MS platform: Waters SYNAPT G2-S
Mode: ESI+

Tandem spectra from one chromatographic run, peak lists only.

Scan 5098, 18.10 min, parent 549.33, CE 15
mass: 109.10; 113.11; 118.55; 132.72; 133.48; 137.09; 165.09; 165.10; 197.12; 279.68; 345.14; 361.26; 387.20; 392.66; 491.50; 504.21; 504.38; 531.32; 531.34; 539.17; 549.33; 549.34
Intensity: 220; 124; 118; 128; 110; 116; 117; 257; 181; 120; 217; 151; 148; 116; 116; 116; 185; 116; 142; 128; 999; 292

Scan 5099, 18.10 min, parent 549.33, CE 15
mass: 76.35; 86.10; 109.10; 113.03; 123.05; 137.09; 147.08; 155.07; 188.35; 256.66; 265.57; 327.95; 372.99; 418.75; 429.67; 485.38; 504.28; 506.28; 522.82; 531.32; 536.73; 549.33
Intensity: 96; 120; 134; 74; 117; 105; 78; 73; 93; 78; 93; 74; 89; 87; 73; 93; 193; 80; 82; 354; 82; 999

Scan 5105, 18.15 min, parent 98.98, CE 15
mass: 51.33; 52.84; 53.96; 54.03; 54.16; 54.30; 56.04; 57.53; 57.85; 59.24; 69.14; 74.50; 77.06; 77.90; 81.42; 81.58; 83.83; 85.08; 87.42; 93.00; 96.34; 98.64
Intensity: 381; 175; 999; 227; 276; 278; 206; 175; 182; 175; 196; 268; 237; 185; 206; 185; 216; 236; 237; 299; 566; 463

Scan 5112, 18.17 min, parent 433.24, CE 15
mass: 91.99; 105.46; 113.21; 122.82; 146.76; 148.86; 176.14; 190.12; 222.15; 225.29; 230.13; 237.36; 255.27; 257.30; 361.36; 376.19; 376.89; 387.19; 388.18; 433.23; 433.26; 433.29
Intensity: 307; 278; 435; 365; 336; 278; 534; 336; 511; 319; 313; 400; 290; 301; 290; 301; 394; 296; 999; 668; 710; 371

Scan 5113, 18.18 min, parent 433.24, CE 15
mass: 50.73; 95.08; 137.08; 164.11; 165.09; 206.48; 221.16; 222.15; 223.15; 249.16; 305.03; 317.34; 343.20; 349.03; 364.46; 387.19; 388.18; 391.90; 415.31; 433.24; 433.25; 433.39
Intensity: 303; 256; 244; 309; 428; 434; 321; 999; 279; 297; 363; 363; 345; 315; 279; 488; 514; 262; 297; 878; 290; 315

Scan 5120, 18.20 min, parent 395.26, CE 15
mass: 55.28; 77.20; 78.04; 114.57; 149.42; 160.71; 178.13; 189.57; 198.51; 208.32; 221.38; 252.15; 267.00; 307.21; 309.75; 327.54; 353.06; 360.24; 370.55; 372.74; 381.88; 395.26
Intensity: 300; 457; 352; 438; 287; 340; 274; 366; 496; 340; 274; 287; 366; 313; 366; 320; 366; 340; 281; 379; 320; 999

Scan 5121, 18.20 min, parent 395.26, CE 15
mass: 112.07; 112.08; 155.76; 204.65; 237.66; 239.14; 245.68; 252.95; 259.16; 281.19; 281.29; 296.29; 322.17; 322.77; 336.23; 350.21; 352.06; 353.05; 368.19; 372.74; 376.19; 395.26
Intensity: 444; 516; 413; 692; 413; 403; 392; 465; 485; 423; 382; 361; 713; 403; 434; 537; 361; 667; 527; 681; 547; 999

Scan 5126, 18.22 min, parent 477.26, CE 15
mass: 66.17; 79.08; 104.64; 112.08; 115.40; 146.34; 187.96; 207.04; 220.11; 262.04; 267.00; 268.57; 285.12; 339.23; 345.31; 394.39; 414.19; 432.20; 432.21; 433.21; 436.60; 477.26
Intensity: 140; 140; 130; 150; 227; 143; 128; 199; 128; 140; 181; 176; 140; 155; 130; 133; 138; 158; 350; 130; 209; 999

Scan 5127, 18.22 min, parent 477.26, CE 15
mass: 75.06; 125.06; 191.11; 207.03; 207.03; 208.14; 230.16; 254.13; 271.66; 276.16; 281.05; 282.05; 294.17; 321.72; 333.17; 344.15; 398.20; 432.20; 433.21; 437.56; 459.98; 477.26
Intensity: 90; 69; 87; 86; 179; 78; 94; 83; 74; 117; 121; 76; 81; 179; 117; 78; 111; 531; 255; 74; 103; 999

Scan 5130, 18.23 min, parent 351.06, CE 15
mass: 70.02; 70.80; 77.11; 84.68; 89.55; 96.54; 125.78; 127.24; 140.86; 152.69; 168.67; 168.94; 196.13; 220.17; 236.57; 246.67; 282.34; 302.25; 306.13; 318.57; 336.32; 351.06
Intensity: 855; 486; 428; 515; 389; 408; 641; 758; 457; 505; 389; 389; 612; 797; 632; 495; 398; 408; 705; 447; 428; 999

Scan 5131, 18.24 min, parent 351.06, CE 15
mass: 95.75; 158.77; 159.12; 168.11; 181.07; 189.67; 200.07; 246.40; 252.95; 258.09; 259.26; 259.37; 287.68; 306.13; 309.18; 318.29; 318.88; 321.54; 336.80; 351.06; 351.33; 351.35
Intensity: 714; 464; 749; 678; 500; 535; 464; 446; 464; 428; 589; 553; 535; 928; 910; 500; 571; 874; 446; 999; 541; 567

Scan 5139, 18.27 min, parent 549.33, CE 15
mass: 50.80; 56.62; 93.27; 97.10; 137.10; 138.10; 142.90; 146.53; 156.72; 165.09; 178.43; 198.12; 304.09; 311.23; 482.32; 500.35; 504.27; 509.02; 520.86; 531.33; 549.33; 549.35
Intensity: 246; 331; 292; 334; 276; 254; 394; 348; 386; 513; 352; 360; 369; 343; 411; 229; 267; 322; 250; 441; 999; 226

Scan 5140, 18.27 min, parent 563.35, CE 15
mass: 109.10; 129.10; 144.12; 159.08; 164.00; 165.09; 168.11; 176.98; 211.13; 222.12; 228.87; 321.04; 322.26; 518.29; 544.37; 545.33; 546.34; 549.34; 563.17; 563.34; 563.35; 563.43
Intensity: 148; 204; 151; 292; 270; 267; 132; 189; 226; 176; 135; 195; 167; 236; 167; 155; 355; 167; 255; 401; 999; 421

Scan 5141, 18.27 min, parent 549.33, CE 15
mass: 86.10; 97.10; 124.05; 137.09; 165.09; 165.10; 166.09; 168.11; 197.12; 387.20; 394.28; 443.72; 446.27; 449.61; 504.27; 504.28; 514.33; 531.31; 531.32; 531.33; 532.33; 549.33
Intensity: 91; 97; 89; 334; 259; 105; 93; 104; 421; 135; 89; 118; 110; 97; 122; 374; 126; 114; 331; 142; 296; 999

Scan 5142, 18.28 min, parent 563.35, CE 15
mass: 84.10; 109.10; 127.04; 164.01; 165.09; 186.41; 231.07; 267.10; 281.24; 359.15; 458.21; 485.71; 505.17; 514.83; 518.38; 519.29; 531.23; 545.34; 546.34; 563.35; 563.41; 563.43
Intensity: 188; 177; 119; 92; 125; 94; 98; 157; 92; 141; 148; 98; 96; 121; 181; 98; 139; 275; 302; 999; 144; 248

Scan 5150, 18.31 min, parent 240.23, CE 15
mass: 51.11; 54.26; 56.89; 60.28; 74.05; 74.07; 80.16; 82.86; 83.09; 92.28; 98.98; 99.33; 99.66; 116.54; 117.90; 134.95; 138.08; 149.36; 159.22; 198.07; 231.50; 240.23
Intensity: 598; 441; 372; 419; 362; 421; 450; 460; 379; 372; 372; 637; 421; 911; 401; 685; 450; 441; 558; 401; 411; 999

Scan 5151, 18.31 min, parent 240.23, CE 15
mass: 72.80; 83.10; 91.99; 97.46; 98.97; 98.98; 103.54; 104.36; 137.01; 179.17; 180.10; 181.63; 186.73; 191.00; 192.00; 192.98; 201.06; 202.48; 207.03; 209.03; 210.99; 240.23
Intensity: 138; 250; 138; 175; 186; 181; 112; 117; 149; 186; 144; 181; 149; 154; 117; 372; 122; 149; 138; 122; 122; 999

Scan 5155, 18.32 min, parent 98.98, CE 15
mass: 51.76; 61.70; 73.41; 86.31
Intensity: 464; 455; 999; 437

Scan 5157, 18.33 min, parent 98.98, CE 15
mass: 80.81; 82.21; 82.22; 91.66
Intensity: 415; 565; 283; 999

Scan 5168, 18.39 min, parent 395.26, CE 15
mass: 51.09; 61.21; 77.73; 86.10; 137.28; 141.70; 160.77; 199.04; 252.52; 258.41; 281.30; 299.15; 300.91; 317.23; 333.03; 349.21; 350.71; 352.06; 353.21; 361.87; 395.26; 395.27
Intensity: 602; 324; 531; 395; 324; 304; 311; 596; 512; 395; 317; 421; 376; 337; 382; 311; 596; 654; 880; 311; 318; 999

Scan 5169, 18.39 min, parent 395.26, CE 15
mass: 86.10; 108.05; 112.08; 115.70; 130.84; 134.10; 165.63; 213.60; 225.13; 230.40; 234.11; 236.12; 253.66; 255.62; 281.29; 292.16; 298.04; 311.97; 328.67; 350.20; 393.18; 395.26
Intensity: 720; 365; 344; 419; 999; 838; 376; 440; 365; 354; 784; 483; 666; 354; 580; 399; 376; 870; 505; 473; 354; 924

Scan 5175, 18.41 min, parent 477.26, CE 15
mass: 51.44; 57.43; 63.01; 70.17; 76.86; 101.38; 105.08; 108.12; 117.52; 118.21; 120.75; 157.13; 210.65; 219.94; 276.16; 294.17; 386.20; 421.76; 432.20; 432.21; 473.51; 477.26
Intensity: 110; 128; 133; 153; 157; 120; 167; 118; 236; 112; 104; 114; 149; 112; 147; 165; 126; 143; 127; 249; 169; 999

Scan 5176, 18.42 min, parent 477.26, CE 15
mass: 148.32; 161.46; 163.11; 191.11; 207.03; 266.18; 281.06; 294.18; 359.21; 370.99; 373.65; 432.20; 432.21; 433.20; 433.22; 434.27; 442.63; 449.06; 460.67; 477.25; 477.27; 477.27
Intensity: 209; 152; 217; 224; 285; 148; 270; 297; 285; 179; 357; 601; 467; 164; 152; 148; 376; 160; 224; 274; 678; 999

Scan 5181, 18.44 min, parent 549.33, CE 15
mass: 97.00; 124.62; 128.79; 132.50; 137.10; 155.26; 165.09; 169.12; 345.14; 361.26; 405.00; 468.63; 468.87; 477.80; 499.48; 504.27; 504.28; 505.27; 517.85; 531.32; 532.33; 549.33
Intensity: 124; 219; 133; 137; 117; 133; 242; 113; 157; 162; 117; 204; 131; 140; 118; 119; 147; 142; 115; 219; 135; 999

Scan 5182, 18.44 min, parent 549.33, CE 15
mass: 86.10; 109.10; 123.05; 165.09; 191.00; 197.12; 249.17; 249.17; 313.10; 336.61; 349.71; 355.19; 387.21; 450.65; 504.27; 520.36; 531.32; 532.33; 539.87; 549.32; 549.33; 549.35
Intensity: 257; 501; 184; 424; 270; 391; 248; 190; 253; 219; 184; 189; 449; 201; 243; 201; 628; 389; 296; 288; 999; 242

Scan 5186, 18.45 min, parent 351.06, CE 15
mass: 50.34; 50.58; 66.52; 67.60; 72.81; 80.22; 86.94; 91.99; 103.21; 155.38; 158.85; 164.70; 185.24; 186.11; 199.41; 217.90; 252.91; 306.14; 319.17; 336.33; 351.05; 351.34
Intensity: 542; 523; 530; 419; 504; 400; 447; 466; 485; 580; 619; 590; 514; 457; 447; 419; 609; 609; 428; 550; 999; 638

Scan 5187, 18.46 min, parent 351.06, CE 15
mass: 64.63; 86.09; 88.91; 201.01; 229.47; 252.14; 252.96; 255.14; 261.04; 291.16; 306.14; 308.14; 308.33; 325.37; 334.32; 336.33; 337.33; 337.34; 346.54; 347.38; 351.06; 351.20
Intensity: 170; 151; 189; 183; 150; 269; 157; 196; 190; 321; 616; 151; 151; 380; 242; 616; 207; 154; 288; 255; 999; 255

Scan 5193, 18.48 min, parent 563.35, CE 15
mass: 51.84; 72.80; 76.03; 85.63; 102.89; 146.56; 157.56; 165.09; 169.12; 269.69; 307.53; 318.55; 379.50; 481.72; 485.59; 518.29; 545.34; 546.34; 546.35; 563.35; 563.39; 563.43
Intensity: 171; 460; 171; 220; 217; 171; 191; 266; 368; 227; 266; 171; 214; 306; 178; 194; 529; 200; 188; 999; 243; 273

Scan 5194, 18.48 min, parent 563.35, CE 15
mass: 54.80; 100.30; 137.01; 137.10; 165.09; 303.12; 323.11; 361.27; 362.26; 386.96; 387.21; 395.40; 402.97; 429.32; 462.22; 513.13; 518.30; 518.35; 518.37; 545.33; 563.33; 563.35
Intensity: 200; 143; 170; 190; 211; 140; 130; 210; 170; 176; 156; 146; 136; 163; 153; 143; 237; 143; 157; 163; 242; 999

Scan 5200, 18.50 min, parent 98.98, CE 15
mass: 50.86; 50.99; 54.60; 54.64; 55.37; 55.76; 57.04; 62.00; 64.01; 64.35; 64.92; 66.55; 69.54; 71.74; 71.84; 78.02; 85.57; 86.80; 89.71; 94.29; 94.99; 97.37
Intensity: 604; 209; 472; 505; 505; 878; 252; 296; 241; 736; 252; 417; 999; 428; 248; 351; 384; 395; 273; 318; 241; 680

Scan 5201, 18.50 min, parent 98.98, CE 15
mass: 56.35; 57.83; 62.00; 65.57; 83.40; 85.20
Intensity: 482; 672; 291; 509; 999; 472

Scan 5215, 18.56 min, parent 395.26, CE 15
mass: 70.42; 75.79; 87.21; 104.25; 140.34; 142.55; 161.08; 240.60; 281.29; 286.21; 288.70; 294.16; 301.19; 321.68; 324.83; 332.18; 372.74; 374.71; 376.51; 395.26; 395.27; 395.37
Intensity: 542; 456; 482; 422; 388; 422; 999; 456; 566; 456; 405; 861; 413; 431; 500; 474; 456; 448; 456; 539; 450; 853

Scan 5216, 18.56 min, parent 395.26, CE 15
mass: 118.09; 125.65; 159.09; 209.62; 230.13; 236.12; 245.16; 245.77; 258.15; 259.14; 263.04; 281.29; 352.06; 353.07; 372.72; 372.73; 374.19; 378.19; 380.26; 390.60; 391.23; 395.26
Intensity: 349; 455; 296; 333; 561; 371; 333; 303; 326; 349; 424; 462; 311; 523; 346; 736; 318; 303; 561; 447; 402; 999

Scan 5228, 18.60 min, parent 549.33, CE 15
mass: 58.71; 90.71; 90.75; 105.07; 109.10; 134.51; 150.63; 165.09; 207.88; 274.29; 313.27; 387.21; 389.38; 457.42; 457.61; 490.26; 501.16; 521.85; 530.37; 531.31; 532.32; 549.33
Intensity: 111; 150; 119; 111; 134; 100; 121; 254; 101; 109; 111; 102; 140; 94; 142; 107; 115; 156; 133; 246; 199; 999

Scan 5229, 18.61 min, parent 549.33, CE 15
mass: 127.10; 134.58; 137.10; 165.09; 169.10; 173.80; 178.10; 223.15; 234.10; 307.70; 346.14; 361.26; 362.26; 378.96; 387.22; 388.21; 429.36; 486.98; 531.32; 549.33; 549.34; 549.38
Intensity: 135; 122; 188; 270; 185; 217; 162; 122; 138; 132; 170; 180; 140; 180; 179; 140; 151; 212; 127; 999; 257; 170

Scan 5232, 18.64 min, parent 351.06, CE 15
mass: 52.21; 69.03; 70.09; 79.37; 81.25; 100.91; 127.21; 210.01; 221.03; 233.65; 250.15; 266.36; 279.18; 280.81; 281.05; 281.13; 306.14; 306.16; 309.15; 328.70; 336.33; 351.06
Intensity: 205; 376; 200; 300; 261; 366; 243; 224; 228; 285; 271; 266; 243; 266; 276; 205; 357; 266; 243; 228; 264; 999

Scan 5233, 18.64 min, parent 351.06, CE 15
mass: 79.79; 108.08; 115.16; 123.44; 140.07; 163.22; 165.19; 168.99; 182.15; 209.01; 213.02; 214.95; 251.60; 274.94; 278.43; 297.26; 321.66; 322.35; 342.63; 345.82; 351.06; 351.34
Intensity: 126; 181; 97; 104; 137; 301; 104; 130; 134; 163; 245; 97; 141; 230; 145; 126; 111; 123; 100; 152; 999; 122

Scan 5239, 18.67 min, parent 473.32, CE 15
mass: 53.04; 69.16; 112.08; 166.09; 176.47; 221.51; 265.19; 265.24; 276.17; 286.50; 338.41; 354.68; 368.27; 377.20; 379.99; 388.88; 414.49; 415.04; 432.21; 465.32; 473.32; 473.35
Intensity: 477; 318; 285; 307; 274; 357; 279; 346; 329; 488; 395; 428; 324; 302; 285; 296; 362; 351; 314; 539; 999; 271

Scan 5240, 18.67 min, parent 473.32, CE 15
mass: 55.51; 78.99; 86.10; 100.07; 121.10; 171.08; 206.12; 258.66; 259.91; 358.77; 359.25; 370.17; 373.01; 399.74; 422.48; 432.21; 433.98; 444.10; 451.30; 454.63; 473.31; 473.33
Intensity: 543; 378; 645; 417; 401; 323; 330; 535; 401; 386; 928; 590; 480; 441; 496; 866; 622; 354; 354; 378; 347; 999

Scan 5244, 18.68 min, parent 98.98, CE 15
mass: 50.15; 50.24; 50.68; 51.40; 54.76; 55.98; 57.59; 62.12; 64.88; 65.93; 68.93; 69.91; 74.34; 75.08; 75.23; 77.82; 79.47; 80.83; 83.05; 85.61; 93.19; 98.68
Intensity: 255; 314; 272; 314; 246; 219; 314; 999; 229; 204; 178; 306; 204; 186; 238; 433; 382; 638; 408; 289; 204; 204

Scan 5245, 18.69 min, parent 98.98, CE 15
mass: 65.93; 67.59; 69.66; 69.79; 90.59
Intensity: 957; 653; 791; 666; 999

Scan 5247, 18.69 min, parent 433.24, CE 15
mass: 60.90; 61.86; 103.12; 109.42; 128.74; 141.76; 159.73; 165.09; 185.10; 194.14; 199.37; 221.17; 249.16; 261.28; 358.68; 387.20; 388.18; 388.19; 391.39; 433.24; 433.25; 433.26
Intensity: 472; 292; 438; 276; 365; 328; 365; 391; 266; 271; 401; 334; 391; 271; 412; 579; 467; 284; 490; 999; 391; 912

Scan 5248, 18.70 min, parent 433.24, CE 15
mass: 59.29; 97.10; 114.48; 137.10; 149.13; 155.02; 165.09; 172.59; 182.13; 216.95; 222.15; 370.18; 387.19; 387.21; 388.18; 388.20; 389.17; 390.18; 390.27; 411.72; 433.23; 433.26
Intensity: 231; 173; 192; 261; 184; 300; 218; 197; 270; 227; 475; 191; 340; 175; 287; 193; 277; 214; 188; 210; 999; 197

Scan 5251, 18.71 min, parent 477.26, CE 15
mass: 62.39; 62.56; 69.04; 89.43; 104.59; 132.44; 160.11; 170.72; 188.30; 207.03; 216.13; 243.67; 281.05; 282.05; 284.27; 288.08; 294.17; 368.99; 432.21; 433.20; 447.23; 477.26
Intensity: 213; 164; 118; 228; 150; 181; 118; 189; 120; 184; 137; 230; 169; 122; 127; 184; 130; 208; 593; 190; 164; 999

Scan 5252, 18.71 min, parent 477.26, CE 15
mass: 67.79; 134.09; 150.69; 173.58; 181.12; 191.10; 207.03; 242.43; 281.05; 282.06; 294.17; 296.18; 328.10; 339.23; 341.30; 399.31; 414.20; 432.21; 433.21; 433.88; 457.80; 477.27
Intensity: 155; 102; 120; 105; 123; 158; 230; 117; 246; 129; 155; 120; 167; 179; 100; 114; 102; 999; 196; 102; 100; 970

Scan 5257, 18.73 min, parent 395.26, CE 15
mass: 52.91; 55.59; 60.51; 63.88; 69.00; 83.61; 94.31; 99.15; 157.41; 167.62; 174.61; 234.12; 256.20; 261.00; 300.18; 307.18; 327.33; 327.63; 355.83; 379.76; 392.98; 395.26
Intensity: 382; 389; 354; 389; 437; 382; 410; 999; 375; 326; 610; 451; 347; 333; 562; 354; 340; 583; 465; 375; 361; 347

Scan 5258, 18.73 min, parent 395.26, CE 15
mass: 57.07; 173.18; 185.65; 186.09; 194.23; 194.28; 223.15; 262.17; 269.80; 275.47; 281.30; 304.21; 306.17; 316.27; 327.19; 333.23; 347.74; 350.21; 353.05; 374.27; 395.26; 395.37
Intensity: 303; 464; 777; 282; 474; 313; 363; 414; 757; 686; 999; 484; 484; 353; 293; 474; 373; 323; 353; 555; 424; 303

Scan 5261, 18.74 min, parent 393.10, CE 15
mass: 54.32; 94.67; 99.39; 100.96; 138.09; 142.09; 153.09; 154.08; 188.88; 210.62; 255.99; 258.69; 266.28; 283.65; 303.72; 310.71; 327.68; 350.20; 351.05; 351.06; 372.28; 386.30
Intensity: 259; 207; 440; 203; 225; 276; 199; 186; 341; 203; 194; 207; 263; 212; 225; 190; 410; 436; 293; 999; 212; 350

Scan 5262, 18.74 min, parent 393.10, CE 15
mass: 78.67; 109.35; 120.56; 144.07; 156.23; 173.63; 202.97; 240.68; 245.64; 258.12; 265.02; 267.00; 273.17; 282.22; 307.65; 321.67; 321.68; 329.71; 350.20; 351.06; 352.05; 363.23
Intensity: 224; 167; 330; 158; 246; 211; 198; 286; 193; 176; 176; 193; 154; 180; 250; 174; 239; 246; 154; 999; 259; 303

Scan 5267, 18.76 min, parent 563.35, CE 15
mass: 63.46; 81.35; 97.10; 109.10; 116.97; 147.96; 153.09; 165.10; 226.12; 234.18; 269.72; 304.22; 395.89; 425.80; 466.71; 521.27; 521.28; 540.40; 544.34; 545.34; 563.35; 563.43
Intensity: 265; 208; 273; 310; 221; 279; 221; 241; 203; 217; 212; 203; 287; 274; 226; 248; 252; 464; 248; 275; 999; 376

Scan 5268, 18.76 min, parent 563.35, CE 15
mass: 70.39; 97.10; 109.10; 119.08; 121.08; 182.76; 211.13; 233.13; 292.98; 325.06; 362.26; 416.21; 441.76; 511.91; 518.37; 530.77; 545.34; 545.35; 548.37; 551.92; 563.35; 563.36
Intensity: 160; 137; 243; 133; 130; 157; 237; 137; 147; 117; 147; 130; 133; 173; 249; 173; 552; 280; 147; 160; 999; 297

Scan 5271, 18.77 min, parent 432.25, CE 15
mass: 60.52; 88.39; 137.07; 157.13; 158.01; 168.75; 170.44; 170.83; 174.28; 213.08; 222.15; 266.99; 327.31; 345.64; 347.11; 387.20; 388.18; 388.19; 389.18; 411.29; 432.25; 432.39
Intensity: 260; 273; 418; 264; 331; 264; 365; 428; 322; 283; 413; 303; 255; 259; 288; 336; 419; 245; 250; 250; 999; 271

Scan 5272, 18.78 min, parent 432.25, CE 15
mass: 86.84; 137.07; 164.14; 165.09; 170.02; 189.12; 190.12; 249.17; 250.16; 252.17; 271.19; 290.19; 303.78; 332.60; 346.14; 387.19; 388.18; 389.18; 404.95; 422.22; 432.25; 432.38
Intensity: 115; 99; 106; 112; 171; 99; 131; 187; 106; 115; 131; 131; 112; 174; 131; 643; 115; 333; 239; 183; 999; 115

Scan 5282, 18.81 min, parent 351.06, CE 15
mass: 60.82; 63.05; 68.34; 73.31; 77.02; 78.98; 83.03; 97.01; 98.73; 105.79; 111.61; 177.19; 187.26; 200.52; 231.13; 266.73; 275.39; 276.84; 324.92; 333.86; 338.05; 338.64
Intensity: 999; 863; 778; 906; 622; 750; 608; 962; 977; 637; 679; 807; 679; 637; 807; 962; 863; 622; 835; 750; 793; 637

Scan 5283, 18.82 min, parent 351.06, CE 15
mass: 85.62; 88.73; 101.78; 104.65; 119.14; 124.75; 168.10; 179.14; 191.00; 196.41; 217.10; 235.22; 267.03; 271.94; 282.15; 285.81; 315.02; 324.01; 325.88; 338.35; 350.72; 351.06
Intensity: 345; 355; 356; 318; 279; 530; 292; 318; 530; 411; 385; 438; 345; 305; 729; 477; 716; 345; 331; 407; 570; 999

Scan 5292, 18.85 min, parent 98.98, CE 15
mass: 50.01; 50.35; 52.05; 53.58; 54.43; 54.54; 60.64; 62.44; 62.81; 64.28; 65.47; 67.32; 69.80; 71.87; 75.42; 75.72; 78.00; 78.88; 82.66; 82.97; 94.78; 96.96
Intensity: 382; 482; 447; 447; 553; 701; 468; 829; 659; 638; 425; 999; 889; 701; 447; 722; 807; 829; 613; 574; 468; 404

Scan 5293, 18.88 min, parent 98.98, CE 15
mass: 87.47
Intensity: 999

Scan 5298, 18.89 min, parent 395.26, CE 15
mass: 59.57; 63.58; 66.15; 76.86; 94.39; 104.15; 106.08; 129.95; 154.09; 163.89; 230.13; 258.66; 281.30; 299.25; 335.25; 350.21; 354.37; 372.72; 385.18; 389.32; 390.16; 395.26
Intensity: 368; 310; 315; 314; 356; 471; 293; 373; 500; 396; 413; 379; 632; 304; 310; 959; 299; 339; 477; 339; 304; 999

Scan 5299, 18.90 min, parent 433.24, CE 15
mass: 84.09; 86.10; 95.07; 96.06; 109.10; 129.10; 134.09; 215.07; 219.59; 222.15; 268.16; 308.20; 321.23; 335.51; 336.87; 387.19; 388.18; 389.18; 415.04; 433.23; 433.24; 433.25
Intensity: 388; 425; 436; 388; 407; 388; 349; 475; 349; 999; 896; 495; 708; 689; 446; 436; 550; 757; 330; 852; 857; 870

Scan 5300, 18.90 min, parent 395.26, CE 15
mass: 78.98; 180.10; 192.99; 201.13; 237.16; 269.77; 282.30; 299.65; 321.68; 325.24; 326.66; 339.14; 340.17; 341.02; 353.05; 360.18; 372.70; 373.23; 375.19; 378.14; 382.07; 395.26
Intensity: 298; 786; 298; 414; 500; 510; 319; 903; 765; 393; 351; 361; 584; 351; 957; 308; 340; 786; 393; 361; 425; 999
